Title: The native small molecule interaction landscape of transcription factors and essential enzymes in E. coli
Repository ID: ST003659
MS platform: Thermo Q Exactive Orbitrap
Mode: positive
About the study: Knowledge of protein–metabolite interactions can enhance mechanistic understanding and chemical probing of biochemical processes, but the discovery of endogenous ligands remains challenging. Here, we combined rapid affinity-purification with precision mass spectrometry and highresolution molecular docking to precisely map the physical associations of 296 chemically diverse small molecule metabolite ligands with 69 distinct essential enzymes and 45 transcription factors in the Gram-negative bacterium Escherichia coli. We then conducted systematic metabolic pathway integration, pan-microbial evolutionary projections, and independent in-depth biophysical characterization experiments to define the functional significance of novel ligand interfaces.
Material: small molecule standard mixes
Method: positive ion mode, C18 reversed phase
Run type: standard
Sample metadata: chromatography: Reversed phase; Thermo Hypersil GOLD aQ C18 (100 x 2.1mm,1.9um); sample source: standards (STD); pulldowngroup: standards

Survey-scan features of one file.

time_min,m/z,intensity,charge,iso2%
4.14,211.133,8.3e5,1,-
4.14,335.183,4.7e5,1,-
4.14,251.128,3.5e5,-,-
4.15,330.170,1.2e7,1,2
4.15,311.185,1.2e7,1,2
4.15,333.167,4.0e6,1,2
4.15,209.117,1.9e6,1,-
4.15,255.123,1.2e6,1,-
4.15,237.112,1.1e6,1,-
4.15,293.175,8.4e5,1,-
4.15,181.122,3.2e5,-,-
4.15,375.228,2.8e5,1,-
4.17,394.163,2.7e6,1,3
4.17,438.285,1.3e6,1,-
4.17,421.258,6.7e5,1,-
4.17,434.157,5.3e5,1,-
4.17,443.240,5.1e5,-,-
4.17,459.285,4.2e5,1,-
4.17,403.248,4.0e5,1,-
4.18,372.180,1.8e7,1,3
4.18,277.180,1.3e6,1,-
4.18,203.107,1.3e6,1,-
4.18,417.238,8.8e5,1,-
4.18,340.175,8.8e5,1,-
4.18,161.096,6.9e5,1,-
4.18,317.172,6.7e5,1,-
4.18,345.131,6.0e5,1,-
4.18,165.055,6.0e5,-,-
4.18,473.301,5.0e5,1,-
4.18,436.196,4.9e5,1,-
4.18,221.117,4.7e5,-,-
4.18,299.162,4.0e5,-,-
4.18,445.269,2.9e5,1,-
4.18,431.212,2.8e5,-,-
4.20,314.175,5.8e5,1,-
4.20,308.149,5.1e5,1,-
4.20,179.070,4.3e5,-,-
4.20,255.068,2.8e5,-,-
4.22,352.154,7.2e6,1,3
4.22,327.159,5.9e6,1,2
4.22,284.164,4.2e6,1,2
4.22,163.075,9.6e5,1,-
4.22,368.155,9.1e5,1,-
4.22,374.136,5.8e5,1,-
4.22,164.083,5.4e5,-,-
4.22,426.221,3.8e5,-,-
4.22,445.094,3.3e5,1,-
4.23,440.237,5.5e5,1,-
4.25,189.112,7.6e6,1,-
4.25,618.303,1.2e6,1,8
4.25,295.190,9.1e5,1,-
4.25,289.037,6.3e5,-,-
4.25,347.248,6.1e5,1,-
4.25,439.259,3.5e5,-,-
4.25,454.253,3.2e5,1,-
4.25,262.201,2.9e5,-,-
4.25,219.101,2.8e5,1,-
4.27,366.170,4.9e7,1,3
4.27,388.151,5.3e6,1,3
4.27,292.133,2.5e6,1,-
4.27,411.227,2.1e6,1,3
4.27,363.177,5.5e5,1,-
4.27,265.179,5.3e5,1,-
4.27,159.080,4.5e5,-,-
4.27,262.122,4.4e5,-,-
4.27,404.125,2.9e5,1,-
4.28,406.162,2.0e6,1,-
4.28,466.094,9.2e5,1,10
4.28,386.196,4.5e5,1,-
4.28,513.233,3.2e5,-,-
4.30,415.211,2.2e6,1,4
4.30,378.170,1.8e6,1,-
4.30,203.143,7.9e5,1,-
4.30,342.227,6.0e5,1,-
4.30,275.161,4.0e5,1,-
4.30,207.138,2.8e5,-,-
4.31,301.143,1.7e6,1,-
4.31,294.148,1.1e6,1,-
4.31,347.183,1.1e6,1,-
4.31,270.112,7.9e5,1,-
4.31,163.112,5.4e5,1,-
4.31,276.138,4.2e5,-,-
4.31,547.230,3.3e5,1,-
4.31,325.143,3.3e5,1,-
4.31,300.135,3.1e5,-,-
4.31,437.193,3.0e5,-,-
4.33,253.141,4.7e7,1,1
4.33,231.159,2.4e7,1,1
4.33,171.101,2.4e7,1,-
4.33,331.083,9.4e6,1,8
4.33,203.128,4.7e6,1,-
4.33,315.111,1.3e6,1,6
4.33,483.292,9.9e5,1,7
4.33,358.107,8.7e5,1,-
4.33,195.101,8.2e5,1,-
4.33,372.087,8.1e5,1,-
4.33,329.088,6.4e5,-,-
4.33,237.167,5.7e5,1,22
4.33,384.178,5.6e5,1,-
4.33,299.134,4.7e5,-,-
4.33,321.055,3.7e5,-,-
4.33,167.070,3.6e5,-,-
4.33,335.079,3.4e5,-,-
4.33,330.086,3.3e5,-,-
4.33,326.081,3.2e5,-,-
4.35,293.174,1.0e6,1,-
4.35,426.227,5.7e5,1,-
4.35,344.185,3.6e5,1,-
4.36,632.319,6.9e6,1,10
4.36,453.274,1.1e6,1,-
4.36,467.290,8.2e5,1,5
4.36,481.305,7.0e5,1,-
4.36,521.113,5.4e5,1,-
4.36,776.390,5.0e5,1,-
4.36,448.222,4.5e5,1,-
4.36,767.329,4.2e5,1,-
4.38,380.185,2.4e8,1,4
4.38,402.167,2.6e7,1,4
4.38,425.243,6.6e6,1,4
4.38,781.345,6.1e6,1,16
4.38,480.110,4.3e6,1,12
4.38,744.371,2.6e6,1,-
4.38,759.363,2.2e6,1,13
4.38,308.164,1.4e6,1,-
4.38,336.195,1.0e6,1,-
4.38,438.238,9.0e5,1,-
4.38,799.355,7.0e5,1,19
4.38,306.149,7.0e5,1,-
4.38,397.211,5.4e5,-,-
4.38,464.138,4.7e5,1,-
4.38,470.081,3.7e5,1,40
4.38,407.145,3.6e5,2,-
4.38,334.143,3.1e5,1,-
4.38,478.114,3.1e5,-,-
4.38,432.237,3.1e5,1,-
4.38,439.273,3.0e5,1,-
4.39,365.193,7.5e6,-,-
4.39,307.190,3.5e6,1,2
4.39,211.133,2.9e6,1,-
4.39,233.153,2.1e6,1,-
4.39,325.200,9.7e5,1,-
4.39,251.164,8.4e5,1,-
4.39,418.141,7.0e5,1,-
4.39,329.172,5.3e5,-,-
4.39,155.106,4.4e5,-,-
4.39,283.062,3.3e5,-,-
4.39,193.122,3.1e5,-,-
4.39,707.397,2.8e5,-,-
4.41,421.258,5.9e6,1,4
4.41,274.274,5.6e6,1,1
4.41,153.091,2.4e6,1,-
4.41,443.240,2.2e6,1,5
4.41,403.247,1.5e6,1,-
4.41,237.148,9.4e5,1,-
4.41,387.192,5.9e5,1,-
4.41,269.174,5.5e5,1,-
4.41,324.216,3.8e5,1,54
4.41,249.148,3.7e5,-,-
4.41,398.196,3.2e5,1,-
4.42,438.285,2.3e6,1,4
4.42,466.316,5.1e5,1,-
4.44,420.178,4.4e6,1,4
4.44,334.180,2.9e5,-,-
4.46,263.094,2.3e6,1,7
4.46,276.138,1.8e6,1,-
4.46,290.269,1.5e6,1,3
4.46,368.176,6.4e5,1,-
4.46,389.198,3.4e5,-,-
4.47,230.248,3.0e6,1,-
4.47,173.154,1.1e6,1,-
4.47,277.110,8.5e5,1,16
4.47,219.117,7.7e5,1,-
4.47,237.127,7.4e5,1,-
4.49,223.064,3.1e5,-,-
4.49,270.149,2.8e5,1,-
4.51,395.363,6.3e6,1,4
4.51,315.159,3.5e6,1,-
4.51,354.285,8.6e5,1,-
4.51,258.279,5.0e5,1,-
4.51,337.141,4.6e5,1,-
4.51,278.154,3.9e5,-,-
4.51,209.154,3.4e5,1,-
4.51,333.196,3.2e5,1,-
4.52,443.254,5.5e5,1,-
4.52,417.345,3.4e5,-,-
4.56,434.194,7.4e6,1,4
4.56,457.269,9.2e5,1,7
4.56,277.180,3.3e5,1,-
4.57,235.169,2.7e6,1,-
4.57,195.174,9.8e5,1,-
4.57,372.217,9.5e5,1,-
4.57,207.174,3.5e5,-,-
4.60,215.141,4.6e6,1,-
4.60,293.083,2.1e6,1,6
4.60,467.290,7.5e5,1,-
4.60,481.306,5.8e5,1,-
4.60,281.174,4.7e5,1,-
4.60,321.078,4.0e5,-,-
4.60,781.345,2.9e5,1,-
4.60,759.363,2.9e5,1,-
4.62,243.135,6.2e5,1,-
4.62,238.180,5.0e5,1,-
4.64,326.151,1.1e7,-,-
4.64,675.292,1.4e6,1,-
4.64,249.185,9.2e5,1,-
4.64,288.232,5.5e5,1,-
4.64,728.319,4.1e5,1,-
4.64,325.143,2.8e5,-,-
4.65,327.159,7.9e7,1,3
4.65,349.141,1.1e7,1,3
4.65,394.201,8.9e6,1,4
4.65,203.106,1.3e6,1,-
4.65,427.083,1.2e6,1,-
4.65,188.083,6.5e5,1,-
4.65,295.133,5.7e5,1,-
4.65,171.080,3.0e5,-,-
4.67,290.138,3.4e6,1,-
4.67,322.180,1.7e6,1,-
4.67,350.211,1.5e6,1,-
4.67,262.144,8.2e5,1,-
4.67,362.175,7.2e5,1,-
4.69,193.159,3.7e7,1,1
4.69,175.148,3.6e6,1,-
4.69,311.094,3.2e5,-,-
4.70,270.185,3.2e5,1,-
4.72,259.167,7.2e5,1,-
4.72,187.148,5.3e5,1,-
4.72,347.183,3.5e5,-,-
4.72,312.232,2.9e5,1,-
4.74,155.107,1.6e6,1,-
4.76,462.264,1.7e6,1,8
4.81,372.218,6.7e5,1,-
4.81,171.066,2.9e5,-,-
4.83,200.201,2.8e5,-,-
4.85,301.142,3.4e6,1,2
4.85,279.160,2.0e6,1,2
4.85,205.086,1.2e6,1,-
4.85,379.085,3.1e5,1,17
4.85,205.102,2.9e5,-,-
4.86,408.218,6.4e5,1,4
4.96,203.144,1.1e6,1,-
4.99,302.306,1.1e6,1,2
5.03,318.301,3.8e5,1,-
5.09,301.144,2.2e6,1,-
5.09,436.249,1.8e6,1,5
5.09,408.218,4.9e5,-,-
5.09,177.091,3.4e5,1,-
5.09,258.280,3.0e5,1,-
5.14,199.170,5.1e5,1,-
5.16,309.204,1.3e6,1,-
5.18,425.215,3.2e5,1,-
5.27,217.159,4.3e5,1,-
5.31,315.160,1.9e6,1,-
5.31,450.265,1.6e6,1,5
5.31,191.107,3.3e5,1,-
5.33,228.233,7.2e5,1,-
5.40,592.542,6.6e5,1,8
5.44,327.160,3.8e6,1,2
5.44,462.265,3.1e6,1,5
5.44,163.075,6.6e5,1,-
5.44,203.107,3.7e5,1,-
5.46,223.064,6.6e5,-,-
5.46,237.080,4.9e5,-,-
5.50,427.246,9.3e5,1,-
5.50,429.262,7.8e5,1,4
5.50,407.280,7.6e5,1,-
5.50,405.264,3.5e5,1,-
5.61,424.364,3.3e5,1,-
5.61,285.243,2.8e5,1,-
5.62,468.390,6.2e5,1,4
5.62,512.417,5.8e5,1,5
5.62,556.443,3.9e5,1,6
5.62,600.469,3.0e5,1,-
5.68,389.269,8.5e5,1,-
5.68,330.337,3.0e5,1,-
5.73,427.246,8.9e5,1,-
5.73,405.264,3.5e5,1,-
5.79,637.306,3.8e6,1,8
5.79,654.333,9.0e5,1,7
5.79,659.288,6.6e5,1,-
5.81,371.101,3.6e5,1,17
5.84,475.298,6.7e5,1,5
5.88,482.406,1.2e6,1,5
5.88,526.432,1.1e6,1,5
5.88,438.379,8.5e5,1,5
5.88,570.458,7.2e5,1,6
5.88,443.335,5.4e5,1,-
5.88,614.484,4.7e5,1,7
5.88,321.261,4.4e5,-,-
5.88,339.272,4.0e5,1,-
5.88,399.308,3.3e5,1,-
5.88,487.361,3.3e5,1,-
5.88,658.511,3.1e5,1,-
5.97,299.062,1.2e6,-,-
5.97,297.083,1.0e6,-,-
5.97,281.051,3.6e5,-,-
5.97,409.115,3.4e5,1,16
5.99,256.264,3.8e6,1,1
6.13,353.266,2.0e7,1,3
6.13,313.274,1.5e7,1,2
6.13,331.284,6.6e6,1,3
6.13,239.237,1.4e6,1,-
6.13,431.209,1.1e6,1,18
6.13,379.263,5.9e5,1,-
6.13,374.307,4.3e5,1,-
6.13,257.247,4.3e5,1,-
6.13,271.263,4.2e5,1,-
6.13,348.311,3.7e5,1,-
6.13,357.281,2.9e5,1,-
6.15,341.287,7.5e5,1,-
6.15,496.421,7.3e5,1,5
6.15,540.447,5.9e5,1,5
6.15,452.395,5.9e5,1,-
6.15,584.473,4.3e5,1,-
6.15,457.350,3.7e5,1,-
6.16,282.279,2.2e6,1,2
6.18,323.277,6.2e5,-,-
6.39,371.101,1.4e6,1,18
6.39,338.342,1.1e6,1,-
6.39,355.070,8.6e5,1,16
6.39,478.178,4.6e5,1,20
6.39,355.303,4.2e5,-,-
6.39,406.329,2.8e5,1,-
6.48,311.167,1.3e6,1,18
6.48,329.177,1.3e6,1,-
6.48,343.193,8.3e5,1,7
6.48,365.285,8.1e5,-,-
6.48,271.263,7.8e5,1,-
6.48,381.318,3.0e5,-,-
6.48,567.407,2.8e5,-,-
6.50,284.295,3.9e6,1,2
6.50,306.277,3.0e5,1,-
6.52,517.308,3.6e5,1,-
6.55,557.209,7.0e5,1,-
6.57,326.295,1.9e6,1,3
6.58,310.310,6.3e5,-,-
6.60,712.644,3.5e5,1,-
6.62,381.297,3.1e7,1,3
6.62,341.305,2.0e7,1,3
6.62,359.315,9.7e6,1,3
6.62,325.292,8.9e6,-,-
6.62,459.240,1.5e6,1,18
6.62,267.268,1.5e6,1,-
6.62,407.293,8.7e5,1,-
6.62,376.342,8.4e5,1,-
6.62,285.279,6.2e5,1,-
6.62,299.294,6.0e5,1,-
6.62,379.300,5.8e5,1,-
6.62,402.338,4.5e5,1,-
6.68,391.284,1.9e7,1,4
6.68,413.266,1.6e7,1,4
6.68,279.159,2.5e6,1,-
6.68,436.342,1.1e6,1,6
6.68,167.034,7.2e5,-,-
6.68,491.209,6.4e5,1,22
6.68,803.543,4.6e5,1,-
6.68,422.326,3.2e5,-,-
6.68,270.315,2.9e5,1,-
6.70,163.039,3.4e5,-,-
6.73,371.315,9.5e5,1,-
6.73,393.298,6.1e5,1,-
6.73,552.197,4.2e5,1,32
6.80,459.302,1.2e6,1,-
6.80,489.313,7.6e5,1,-
6.84,369.318,5.0e5,1,-
6.94,585.240,2.7e6,1,4
6.94,339.198,1.1e6,1,22
6.94,357.208,1.0e6,1,-
6.94,590.196,7.6e5,1,-
6.94,371.224,6.7e5,1,-
6.94,299.294,6.1e5,1,-
6.96,312.326,6.0e5,1,-
6.96,367.300,3.8e5,1,-
6.96,359.333,3.2e5,-,-
6.96,307.261,2.8e5,-,-
7.01,338.342,2.3e6,1,3
7.01,360.323,3.9e5,1,-
7.01,801.552,3.9e5,1,19
7.01,219.174,3.9e5,-,-
7.04,492.194,6.6e5,1,26
7.04,409.329,2.9e5,1,-
7.09,494.319,7.2e6,1,5
7.09,477.293,5.9e6,1,5
7.09,499.275,2.8e6,1,4
7.09,421.230,1.8e6,1,4
7.09,365.167,9.0e5,1,5
7.09,522.351,5.8e5,1,-
7.09,253.042,3.5e5,-,-
7.11,328.321,3.6e5,-,-
7.15,271.263,3.8e5,1,20
7.16,383.334,4.2e5,1,65
7.21,453.441,2.8e5,1,-
7.25,587.310,7.1e5,1,-
7.26,679.449,3.9e5,1,-
7.28,593.598,1.7e7,1,9
7.28,615.580,4.1e6,1,9
7.28,678.507,2.0e6,1,-
7.28,638.656,6.7e5,1,9
7.30,613.272,7.2e6,1,4
7.30,618.227,2.3e6,1,4
